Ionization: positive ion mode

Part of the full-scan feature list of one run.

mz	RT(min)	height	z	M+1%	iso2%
545.352	15.33	1.6e1	-	-	-
472.453	15.33	1.6e1	-	-	-
273.149	15.33	1.4e1	-	-	-
496.456	15.34	3.8e1	-	-	-
617.385	15.34	2.8e1	-	-	-
632.561	15.34	2.6e1	-	-	-
245.878	15.34	2.5e1	-	-	-
354.912	15.34	1.7e1	-	-	-
530.450	15.34	1.6e1	-	-	-
513.488	15.34	1.5e1	-	-	-
536.480	15.35	5.8e1	-	-	-
562.503	15.35	4.4e1	-	-	-
561.490	15.35	2.1e1	-	-	-
623.610	15.35	1.5e1	-	-	-
436.355	15.35	1.5e1	-	-	-
102.514	15.35	1.5e1	-	-	-
524.489	15.36	5.2e1	-	-	-
506.436	15.36	2.2e1	-	-	-
524.480	15.37	5.2e1	-	-	-
522.477	15.37	4.7e1	-	-	-
648.610	15.37	2.7e1	-	-	-
142.993	15.37	5.0e1	-	-	-
241.878	15.37	4.8e1	-	-	-
560.487	15.37	3.5e1	-	-	-
549.485	15.37	2.4e1	-	-	-
314.888	15.37	1.8e1	-	-	-
128.954	15.37	1.7e1	-	-	-
636.595	15.38	3.0e1	-	-	-
523.471	15.38	2.6e1	-	-	-
579.540	15.38	2.1e1	-	-	-
302.893	15.38	2.0e1	-	-	-
674.604	15.38	2.0e1	-	-	-
110.528	15.38	1.4e1	-	-	-
590.528	15.39	4.9e1	-	-	-
554.525	15.39	4.4e1	-	-	-
606.557	15.39	3.5e1	-	-	-
600.514	15.39	2.6e1	-	-	-
624.601	15.39	2.0e1	-	-	-
635.583	15.39	1.8e1	-	-	-
452.387	15.39	1.5e1	-	-	-
564.515	15.40	6.7e1	-	-	-
539.501	15.40	2.5e1	-	-	-
506.448	15.40	2.2e1	-	-	-
109.525	15.40	1.6e1	-	-	-
520.460	15.41	3.6e1	-	-	-
498.476	15.41	3.6e1	-	-	-
494.440	15.41	3.2e1	-	-	-
692.572	15.41	3.1e1	-	-	-
167.986	15.41	1.5e1	-	-	-
341.913	15.42	4.9e1	-	-	-
145.959	15.42	4.6e1	-	-	-
453.754	15.42	4.3e1	-	-	-
138.983	15.42	3.1e1	-	-	-
532.459	15.42	3.0e1	-	-	-
715.153	15.42	2.9e1	1	48	-
628.545	15.42	2.9e1	-	-	-
511.476	15.42	2.2e1	-	-	-
447.239	15.42	1.9e1	-	-	-
658.574	15.42	1.8e1	-	-	-
498.467	15.42	3.5e1	-	-	-
652.623	15.42	2.2e1	-	-	-
103.965	15.42	2.1e1	-	-	-
110.964	15.42	1.4e1	-	-	-
546.468	15.43	4.1e1	-	-	-
622.592	15.43	3.5e1	-	-	-
630.552	15.43	2.7e1	-	-	-
382.946	15.43	1.7e1	-	-	-
507.430	15.43	1.5e1	-	-	-
550.498	15.44	6.3e1	-	-	-
538.498	15.44	5.8e1	-	-	-
548.477	15.44	5.4e1	-	-	-
505.220	15.44	4.7e1	-	-	-
427.282	15.44	3.8e1	-	-	-
506.436	15.44	2.5e1	-	-	-
492.425	15.44	2.2e1	-	-	-
286.893	15.44	2.2e1	-	-	-
688.613	15.44	1.8e1	-	-	-
770.462	15.44	1.4e1	-	-	-
383.265	15.45	6.7e1	-	-	-
552.506	15.45	5.4e1	-	-	-
526.506	15.45	3.9e1	-	-	-
453.764	15.45	3.6e1	-	-	-
636.615	15.45	3.3e1	-	-	-
110.522	15.45	1.9e1	-	-	-
575.511	15.46	1.8e1	-	-	-
522.467	15.47	4.5e1	-	-	-
596.563	15.47	3.5e1	-	-	-
887.450	15.47	3.3e1	-	-	-
241.885	15.47	3.2e1	-	-	-
610.586	15.47	3.0e1	-	-	-
637.603	15.47	1.6e1	-	-	-
538.507	15.48	6.4e1	-	-	-
566.519	15.48	5.2e1	-	-	-
594.559	15.48	4.6e1	-	-	-
568.543	15.48	3.8e1	-	-	-
662.611	15.48	2.5e1	-	-	-
466.412	15.48	1.6e1	-	-	-
629.534	15.48	1.6e1	-	-	-
729.365	15.48	6.5e1	-	-	-
580.547	15.48	4.6e1	-	-	-
146.984	15.48	3.3e1	-	-	-
551.503	15.48	3.2e1	-	-	-
507.244	15.48	2.9e1	-	-	-
128.956	15.48	1.5e1	-	-	-
124.964	15.48	1.5e1	-	-	-
602.529	15.49	4.2e1	-	-	-
563.499	15.49	2.7e1	-	-	-
535.461	15.49	2.3e1	-	-	-
702.627	15.49	1.4e1	-	-	-
536.482	15.50	5.2e1	-	-	-
540.519	15.50	4.5e1	-	-	-
539.503	15.50	4.2e1	-	-	-
245.872	15.50	3.0e1	-	-	-
511.479	15.50	2.5e1	-	-	-
447.228	15.50	1.9e1	-	-	-
113.020	15.51	7.0e1	-	-	-
334.295	15.51	6.1e1	-	-	-
510.468	15.51	4.8e1	-	-	-
660.618	15.51	3.4e1	-	-	-
568.551	15.51	3.2e1	-	-	-
553.520	15.51	3.0e1	-	-	-
715.150	15.51	2.5e1	-	-	-
484.468	15.51	2.3e1	-	-	-
287.892	15.51	1.4e1	-	-	-
646.587	15.52	3.3e1	-	-	-
424.287	15.52	2.6e1	-	-	-
607.569	15.52	2.3e1	-	-	-
573.477	15.52	1.8e1	-	-	-
112.971	15.52	1.6e1	-	-	-
144.988	15.53	5.9e1	-	-	-
554.535	15.53	5.5e1	-	-	-
165.990	15.53	5.0e1	-	-	-
546.463	15.53	3.2e1	-	-	-
593.537	15.53	2.4e1	-	-	-
602.517	15.53	5.4e1	-	-	-
496.453	15.53	3.5e1	-	-	-
241.879	15.53	3.4e1	-	-	-
313.891	15.53	3.0e1	-	-	-
617.535	15.53	2.3e1	-	-	-
156.988	15.53	1.7e1	-	-	-
588.516	15.54	4.4e1	-	-	-
142.994	15.54	3.2e1	-	-	-
140.966	15.54	2.2e1	-	-	-
243.878	15.55	4.8e1	-	-	-
534.472	15.55	4.4e1	-	-	-
574.485	15.55	4.2e1	-	-	-
544.456	15.55	1.9e1	-	-	-
659.599	15.55	1.6e1	-	-	-
578.525	15.56	6.6e1	-	-	-
614.525	15.56	2.6e1	-	-	-
342.920	15.56	1.9e1	-	-	-
562.493	15.57	4.9e1	-	-	-
522.475	15.57	4.9e1	-	-	-
145.957	15.57	4.3e1	-	-	-
630.561	15.57	3.6e1	-	-	-
645.570	15.57	1.8e1	-	-	-
158.965	15.58	3.8e1	-	-	-
572.485	15.58	2.7e1	-	-	-
662.613	15.58	2.4e1	1	67	-
413.248	15.58	2.4e1	-	-	-
647.591	15.58	2.0e1	-	-	-
499.473	15.58	1.6e1	-	-	-
603.346	15.58	1.4e1	-	-	-
552.519	15.59	6.7e1	-	-	-
606.558	15.59	4.8e1	-	-	-
526.506	15.59	4.2e1	-	-	-
616.542	15.59	3.8e1	-	-	-
586.500	15.59	3.0e1	-	-	-
610.593	15.59	2.9e1	-	-	-
542.520	15.59	2.3e1	-	-	-
163.995	15.59	2.2e1	-	-	-
561.490	15.59	1.7e1	-	-	-
524.482	15.59	5.7e1	-	-	-
548.489	15.59	5.6e1	-	-	-
620.568	15.59	4.4e1	-	-	-
518.443	15.59	3.1e1	-	-	-
648.596	15.59	2.9e1	-	-	-
484.455	15.59	2.8e1	-	-	-
609.578	15.59	2.7e1	-	-	-
537.479	15.59	2.4e1	-	-	-
664.640	15.59	2.4e1	-	-	-
535.477	15.59	1.9e1	-	-	-
619.380	15.59	1.9e1	-	-	-
568.543	15.60	5.8e1	-	-	-
317.197	15.60	2.6e1	-	-	-
541.518	15.60	2.5e1	-	-	-
315.182	15.60	2.1e1	-	-	-
564.508	15.61	6.9e1	-	-	-
562.501	15.61	5.5e1	1	49	-
525.493	15.61	2.8e1	-	-	-
575.498	15.61	2.8e1	-	-	-
300.897	15.61	2.7e1	-	-	-
635.591	15.61	2.2e1	-	-	-
589.514	15.61	2.1e1	-	-	-
382.939	15.61	1.7e1	-	-	-
578.531	15.62	7.6e1	-	-	-
186.975	15.62	7.5e1	-	-	-
608.566	15.62	4.1e1	-	-	-
577.519	15.62	3.6e1	-	-	-
614.526	15.62	3.4e1	-	-	-
